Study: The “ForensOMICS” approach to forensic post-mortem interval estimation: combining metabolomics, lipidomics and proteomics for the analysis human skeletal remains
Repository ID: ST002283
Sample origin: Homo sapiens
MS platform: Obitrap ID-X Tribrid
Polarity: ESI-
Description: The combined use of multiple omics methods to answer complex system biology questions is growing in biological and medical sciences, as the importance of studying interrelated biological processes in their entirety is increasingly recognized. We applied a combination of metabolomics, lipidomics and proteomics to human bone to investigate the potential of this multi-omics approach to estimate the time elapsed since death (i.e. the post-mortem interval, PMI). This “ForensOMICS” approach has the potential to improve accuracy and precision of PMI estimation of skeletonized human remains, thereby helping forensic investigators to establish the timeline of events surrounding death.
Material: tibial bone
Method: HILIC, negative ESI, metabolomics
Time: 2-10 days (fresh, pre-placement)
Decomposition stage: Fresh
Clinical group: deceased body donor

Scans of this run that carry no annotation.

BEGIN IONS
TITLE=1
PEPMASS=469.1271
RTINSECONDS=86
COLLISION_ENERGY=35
423.122 74
414.893 17
408.786 17
334.149 17
333.071 100
267.120 17
112.985 24
104.974 19
90.087 15
END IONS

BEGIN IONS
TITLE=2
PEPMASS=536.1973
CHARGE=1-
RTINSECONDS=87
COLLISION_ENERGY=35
490.193 66
443.375 34
397.098 31
359.312 37
358.095 100
344.199 29
243.090 34
225.999 60
103.857 27
101.105 29
END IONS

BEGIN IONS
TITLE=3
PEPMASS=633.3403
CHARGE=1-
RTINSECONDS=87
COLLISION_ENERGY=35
624.440 93
344.155 100
151.903 89
116.900 85
91.108 91
88.024 90
END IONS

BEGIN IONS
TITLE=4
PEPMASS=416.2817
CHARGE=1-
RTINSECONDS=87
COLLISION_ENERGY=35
353.342 35
303.195 37
84.009 100
66.051 28
END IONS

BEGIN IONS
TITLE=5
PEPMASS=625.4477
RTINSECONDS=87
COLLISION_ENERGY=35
447.158 41
353.209 27
344.317 24
326.080 25
301.947 26
293.174 86
275.007 26
274.125 24
236.104 100
222.008 25
221.153 92
90.021 27
END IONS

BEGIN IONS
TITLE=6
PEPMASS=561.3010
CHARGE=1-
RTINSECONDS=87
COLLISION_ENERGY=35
538.294 100
398.084 94
396.256 95
291.813 91
236.148 83
87.935 96
84.927 95
END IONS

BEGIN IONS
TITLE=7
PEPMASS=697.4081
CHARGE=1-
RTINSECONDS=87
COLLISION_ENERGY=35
658.376 97
616.883 79
591.060 93
584.145 96
540.765 100
472.777 89
382.887 96
198.871 77
END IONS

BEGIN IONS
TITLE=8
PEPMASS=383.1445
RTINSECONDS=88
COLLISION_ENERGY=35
349.849 100
341.669 74
340.072 89
307.167 79
280.945 90
219.099 88
169.866 81
65.047 79
END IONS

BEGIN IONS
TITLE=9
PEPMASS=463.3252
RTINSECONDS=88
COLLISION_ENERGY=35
421.515 79
207.068 86
190.122 72
181.799 73
105.020 100
74.005 93
END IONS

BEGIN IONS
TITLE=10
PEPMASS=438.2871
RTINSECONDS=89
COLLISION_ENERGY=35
388.329 100
340.763 91
197.844 96
159.032 87
109.996 82
104.986 81
END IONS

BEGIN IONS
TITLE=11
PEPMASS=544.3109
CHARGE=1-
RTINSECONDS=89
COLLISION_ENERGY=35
499.309 100
481.298 65
463.285 8
376.241 5
271.180 5
184.043 7
140.937 5
95.966 6
END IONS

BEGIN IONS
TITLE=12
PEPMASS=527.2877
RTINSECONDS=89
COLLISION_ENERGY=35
481.283 67
449.747 15
429.255 13
391.233 100
363.335 13
338.087 13
322.903 18
254.915 26
186.928 23
179.188 12
174.830 11
146.985 11
110.883 12
110.074 12
END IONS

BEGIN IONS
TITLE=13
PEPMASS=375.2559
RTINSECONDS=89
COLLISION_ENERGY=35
352.739 35
314.690 37
167.933 38
156.151 36
150.130 35
103.883 38
102.956 100
68.924 37
END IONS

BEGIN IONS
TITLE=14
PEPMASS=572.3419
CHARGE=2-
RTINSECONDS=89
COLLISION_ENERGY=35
653.497 11
577.505 12
526.336 100
508.327 18
480.294 44
442.927 10
315.702 11
236.678 10
176.994 9
176.275 10
173.407 83
168.816 9
165.190 10
157.083 9
147.350 8
147.342 12
147.333 9
147.324 16
147.315 41
147.305 26
147.296 18
147.288 11
141.890 8
131.445 8
131.214 8
108.654 7
END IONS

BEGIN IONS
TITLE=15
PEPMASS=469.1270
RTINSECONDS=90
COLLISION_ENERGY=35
423.121 81
348.980 27
333.072 100
315.061 32
294.182 22
186.012 21
160.131 21
131.945 23
94.997 23
END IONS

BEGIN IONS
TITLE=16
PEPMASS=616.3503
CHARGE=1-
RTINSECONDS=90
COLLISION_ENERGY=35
572.345 78
556.314 14
482.298 100
480.297 22
458.170 14
423.741 16
377.237 16
339.162 18
332.379 14
296.747 16
271.152 14
156.839 14
155.114 15
152.132 13
END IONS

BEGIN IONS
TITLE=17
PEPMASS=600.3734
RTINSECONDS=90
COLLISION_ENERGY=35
554.370 100
480.296 58
394.653 44
381.333 46
332.998 39
331.228 42
259.099 41
259.057 43
238.973 40
154.911 40
126.155 47
97.928 53
END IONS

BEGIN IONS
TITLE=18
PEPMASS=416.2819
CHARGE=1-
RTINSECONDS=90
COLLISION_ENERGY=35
323.105 30
231.174 25
168.999 22
165.861 23
161.996 27
84.008 100
END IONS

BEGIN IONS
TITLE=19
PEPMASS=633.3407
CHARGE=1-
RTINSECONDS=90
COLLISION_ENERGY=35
518.035 76
434.928 100
426.489 89
276.333 77
270.260 84
196.078 75
131.978 81
112.013 75
END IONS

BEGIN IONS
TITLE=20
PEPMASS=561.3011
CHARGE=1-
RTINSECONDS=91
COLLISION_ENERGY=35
529.542 69
402.496 84
400.707 69
303.216 81
174.865 82
117.885 65
112.985 100
END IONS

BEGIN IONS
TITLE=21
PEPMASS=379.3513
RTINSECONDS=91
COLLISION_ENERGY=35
181.796 43
174.955 100
144.905 40
104.966 34
90.000 38
END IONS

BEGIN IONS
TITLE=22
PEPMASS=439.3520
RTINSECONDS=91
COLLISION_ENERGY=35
394.953 96
388.966 99
382.795 87
297.995 100
293.909 91
175.046 90
END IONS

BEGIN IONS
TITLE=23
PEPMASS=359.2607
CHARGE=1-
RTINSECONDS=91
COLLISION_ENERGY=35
331.265 100
311.054 54
269.001 54
262.733 61
105.957 53
76.026 64
73.975 51
END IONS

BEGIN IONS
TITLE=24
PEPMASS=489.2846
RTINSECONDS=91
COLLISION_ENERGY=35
475.275 6
376.258 5
267.221 5
245.238 5
222.064 5
112.985 100
104.981 6
71.926 5
68.995 35
END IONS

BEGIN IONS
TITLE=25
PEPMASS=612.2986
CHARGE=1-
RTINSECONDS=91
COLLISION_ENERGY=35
454.397 16
426.214 17
353.433 16
217.236 15
191.871 17
166.104 16
112.985 100
104.938 15
84.879 15
END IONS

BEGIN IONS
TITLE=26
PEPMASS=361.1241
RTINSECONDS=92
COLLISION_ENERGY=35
288.806 4
156.871 3
108.015 4
61.988 100
END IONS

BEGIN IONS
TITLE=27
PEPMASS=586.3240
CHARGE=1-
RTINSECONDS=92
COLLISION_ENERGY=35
265.324 14
173.406 100
170.092 14
158.334 14
147.335 12
147.325 25
147.316 50
147.306 31
147.297 21
147.288 16
94.527 13
END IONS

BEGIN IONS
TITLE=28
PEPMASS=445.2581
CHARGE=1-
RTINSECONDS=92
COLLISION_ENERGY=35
173.409 3
112.985 100
68.995 39
END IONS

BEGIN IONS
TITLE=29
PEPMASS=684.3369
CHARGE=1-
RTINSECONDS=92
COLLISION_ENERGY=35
653.911 15
230.992 16
112.985 100
90.962 15
END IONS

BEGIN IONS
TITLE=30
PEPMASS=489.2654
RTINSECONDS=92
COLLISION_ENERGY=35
463.268 3
393.252 4
358.849 3
327.884 3
161.082 3
112.985 100
68.995 32
END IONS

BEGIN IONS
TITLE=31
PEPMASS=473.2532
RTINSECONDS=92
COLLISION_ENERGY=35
211.938 5
128.829 5
124.018 6
112.985 100
68.995 29
68.971 5
END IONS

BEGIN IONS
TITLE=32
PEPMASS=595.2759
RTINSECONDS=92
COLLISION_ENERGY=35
521.952 46
348.780 39
226.740 42
221.744 37
112.985 100
98.033 40
END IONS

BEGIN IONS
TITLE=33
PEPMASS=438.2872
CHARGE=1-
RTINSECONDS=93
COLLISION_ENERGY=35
262.452 23
246.579 19
173.412 52
173.403 100
170.364 23
169.352 22
158.279 19
100.553 24
86.223 17
78.642 18
70.260 18
68.269 20
65.510 20
65.354 19
65.249 19
END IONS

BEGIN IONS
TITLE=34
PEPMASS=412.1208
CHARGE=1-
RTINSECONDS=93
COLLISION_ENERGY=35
338.016 4
148.990 4
117.045 5
113.988 8
112.985 100
102.063 5
87.962 5
68.995 32
END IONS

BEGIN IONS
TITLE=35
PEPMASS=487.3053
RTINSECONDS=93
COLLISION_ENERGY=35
454.887 12
424.316 11
424.207 12
311.364 12
290.062 11
283.822 10
183.924 10
112.985 100
68.995 34
END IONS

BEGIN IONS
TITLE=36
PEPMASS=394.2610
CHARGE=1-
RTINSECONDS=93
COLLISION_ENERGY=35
315.023 34
214.850 35
203.093 37
167.844 46
103.080 32
63.992 100
END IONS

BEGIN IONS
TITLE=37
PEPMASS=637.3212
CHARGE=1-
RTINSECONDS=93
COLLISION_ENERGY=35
565.313 26
248.955 28
243.156 25
112.985 100
105.931 25
99.940 24
END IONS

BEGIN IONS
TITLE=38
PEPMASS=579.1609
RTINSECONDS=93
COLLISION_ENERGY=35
446.213 31
309.174 33
252.103 29
226.875 28
149.862 32
135.882 27
121.105 29
112.985 100
112.119 27
104.990 30
END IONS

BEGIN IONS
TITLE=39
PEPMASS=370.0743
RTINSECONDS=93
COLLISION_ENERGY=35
343.849 4
248.925 4
180.954 4
150.133 5
126.092 4
112.985 100
102.012 4
90.056 5
79.924 4
68.995 46
65.065 4
END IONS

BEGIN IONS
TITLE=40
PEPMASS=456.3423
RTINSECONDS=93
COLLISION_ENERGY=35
411.046 87
410.244 100
221.987 84
148.938 85
131.007 91
102.970 83
END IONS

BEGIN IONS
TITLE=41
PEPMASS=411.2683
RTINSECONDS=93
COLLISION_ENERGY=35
398.768 84
363.805 91
345.966 99
226.247 85
207.198 100
112.998 98
83.916 86
72.981 92
END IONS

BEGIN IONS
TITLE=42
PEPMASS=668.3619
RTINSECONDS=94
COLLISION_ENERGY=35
613.981 100
424.711 83
276.342 87
214.219 83
207.796 79
112.985 87
END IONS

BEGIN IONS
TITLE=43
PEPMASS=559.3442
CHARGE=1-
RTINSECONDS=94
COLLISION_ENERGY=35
556.075 4
547.529 4
163.996 4
121.834 4
113.988 8
112.985 100
END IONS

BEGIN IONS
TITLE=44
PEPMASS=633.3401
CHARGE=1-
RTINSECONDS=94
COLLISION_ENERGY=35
606.749 98
461.937 86
454.361 75
433.898 84
421.487 91
301.683 88
163.197 100
144.879 88
99.925 97
END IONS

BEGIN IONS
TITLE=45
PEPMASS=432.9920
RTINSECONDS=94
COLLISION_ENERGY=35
432.992 92
389.003 100
348.989 53
206.078 31
END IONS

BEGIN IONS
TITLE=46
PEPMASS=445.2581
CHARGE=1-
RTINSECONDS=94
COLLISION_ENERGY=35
266.152 3
172.142 3
169.140 3
114.989 7
113.988 9
112.985 100
107.048 3
91.019 3
68.995 42
END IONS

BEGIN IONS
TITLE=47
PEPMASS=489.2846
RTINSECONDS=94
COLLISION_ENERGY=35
471.071 3
465.142 2
444.362 2
441.210 2
418.658 2
396.867 2
341.074 2
287.836 3
175.094 3
112.985 100
86.990 2
68.995 25
END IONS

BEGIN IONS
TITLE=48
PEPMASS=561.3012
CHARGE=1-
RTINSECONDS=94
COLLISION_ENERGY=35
506.893 13
349.994 11
112.985 100
84.880 14
END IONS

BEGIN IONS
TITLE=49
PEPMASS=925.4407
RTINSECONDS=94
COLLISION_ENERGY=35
925.440 100
790.382 23
353.722 22
342.212 18
323.790 20
277.204 19
217.204 20
211.919 16
187.834 15
179.047 19
161.043 16
155.987 16
131.975 16
123.872 14
122.873 14
119.037 12
108.060 11
104.958 13
103.987 12
102.037 11
101.879 13
END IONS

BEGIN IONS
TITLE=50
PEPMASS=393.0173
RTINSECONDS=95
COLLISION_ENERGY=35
291.201 15
181.142 15
179.787 16
71.013 100
END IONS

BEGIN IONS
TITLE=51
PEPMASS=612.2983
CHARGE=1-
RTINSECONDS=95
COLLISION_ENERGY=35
568.626 15
547.274 15
533.887 14
512.981 16
335.319 16
251.884 17
125.999 14
112.985 100
77.944 13
END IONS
